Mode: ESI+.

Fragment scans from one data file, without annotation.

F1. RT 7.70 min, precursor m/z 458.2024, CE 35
264.159	0.040
279.995	0.022
282.170	0.021
283.117	0.032
298.006	0.048
344.145	0.046
359.944	0.089
371.091	0.023
377.954	0.046
415.081	0.025
440.191	1.000
441.195	0.160

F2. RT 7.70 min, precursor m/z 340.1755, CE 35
137.062	0.296
169.137	0.068
179.074	1.000
180.077	0.075
195.018	0.020
197.085	0.046
211.124	0.055
237.031	0.045
264.070	0.383
265.137	0.033
281.110	0.376
282.093	0.028
282.113	0.057
312.096	0.024
323.069	0.076
323.092	0.141

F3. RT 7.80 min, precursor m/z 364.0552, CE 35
151.042	0.293
169.053	0.258
170.056	0.052
188.072	0.066
234.028	0.107
252.049	0.089
252.066	0.186
271.006	0.054
271.036	1.000
276.027	0.094
276.047	0.178
280.022	0.336
280.042	0.659
285.032	0.106
285.053	0.896
305.167	0.078
322.993	0.059
323.017	0.097
341.002	0.158
341.029	0.281
355.034	0.062
355.062	0.101

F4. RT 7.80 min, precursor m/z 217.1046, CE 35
131.053	0.103
138.055	1.000
155.070	0.075
170.117	0.157
175.075	0.071
176.072	0.091
176.971	0.075
181.049	0.067
189.091	0.070
189.102	0.086
190.087	0.070
194.974	0.067
198.113	0.710
198.977	0.062
199.060	0.262
199.086	0.084
199.115	0.094
200.002	0.154
200.071	0.070
200.092	0.067
200.128	0.103
202.986	0.069

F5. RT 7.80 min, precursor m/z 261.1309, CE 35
85.028	0.103
136.076	0.536
182.019	0.138
201.112	0.177
216.113	0.288
216.982	0.227
218.012	0.108
219.898	0.242
233.107	0.241
233.128	0.375
233.984	0.185
234.062	0.104
234.993	1.000
235.996	0.114
237.908	0.284
237.980	0.347
239.001	0.129
243.101	0.185
243.115	0.115
243.992	0.302
244.097	0.174
253.003	0.133

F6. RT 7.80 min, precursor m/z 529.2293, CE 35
248.091	0.040
265.118	1.000
266.121	0.084
274.040	0.023
287.100	0.389
288.104	0.039
368.007	0.020
368.229	0.021
409.008	0.024
414.234	0.049
446.240	0.071
476.250	0.128
484.964	0.022
494.261	0.066
500.519	0.025
511.140	0.025
512.271	0.097
521.032	0.138

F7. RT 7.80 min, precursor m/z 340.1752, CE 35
137.062	0.532
162.058	0.209
163.061	0.163
164.064	0.057
169.137	0.300
179.064	0.135
179.083	0.058
180.077	0.125
197.085	0.054
209.108	0.064
211.111	0.081
211.124	0.187
264.052	0.184
264.070	0.387
266.059	0.072
281.090	0.504
281.110	1.000
282.113	0.092
317.046	0.058
317.091	0.089
323.069	0.072
323.092	0.154

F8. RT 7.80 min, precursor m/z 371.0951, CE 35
194.081	0.075
194.117	0.035
194.154	0.059
195.063	1.000
195.099	0.027
195.113	0.057
195.149	0.021
196.067	0.057
196.097	0.055
196.133	0.068
240.135	0.020
254.965	0.026
256.004	0.021
274.040	0.043
325.048	0.038
327.014	0.020
327.064	0.057
343.059	0.022
354.012	0.026
355.070	0.024

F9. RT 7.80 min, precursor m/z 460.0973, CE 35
147.061	0.057
251.057	0.048
264.069	0.052
268.067	0.496
268.086	1.000
269.088	0.049
283.067	0.116
283.087	0.201
284.135	0.046
339.062	0.204
339.088	0.385
341.077	0.460
341.104	0.799
342.107	0.078
344.129	0.179
344.156	0.315
345.159	0.062
401.015	0.056
414.071	0.136
414.106	0.219
437.081	0.057

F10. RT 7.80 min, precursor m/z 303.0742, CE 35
95.086	0.126
123.080	0.136
141.091	0.193
143.070	0.048
181.133	0.073
182.117	0.048
225.112	0.314
226.115	0.045
243.123	0.254
244.044	0.060
257.129	0.051
259.075	0.559
260.079	0.055
272.065	0.090
277.086	0.194
280.063	0.045
281.070	1.000
284.130	0.223
285.090	0.047
286.048	0.140
290.076	0.185
294.060	0.670

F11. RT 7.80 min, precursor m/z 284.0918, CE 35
91.054	0.083
130.050	0.044
147.077	0.144
166.050	0.021
225.071	1.000
259.076	0.063
262.083	0.046
275.087	0.041
276.080	0.065
277.086	0.022

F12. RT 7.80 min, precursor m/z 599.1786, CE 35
265.118	0.079
287.100	0.038
291.065	0.054
309.075	0.073
335.067	1.000
336.071	0.087
351.032	0.039
353.065	0.094
416.130	0.079
426.133	0.058
456.985	0.050
463.113	0.038
464.098	0.041
467.088	0.126
469.955	0.044
470.123	0.148
510.561	0.042
520.101	0.030
539.146	0.043
555.176	0.027
556.138	0.035
581.156	0.217
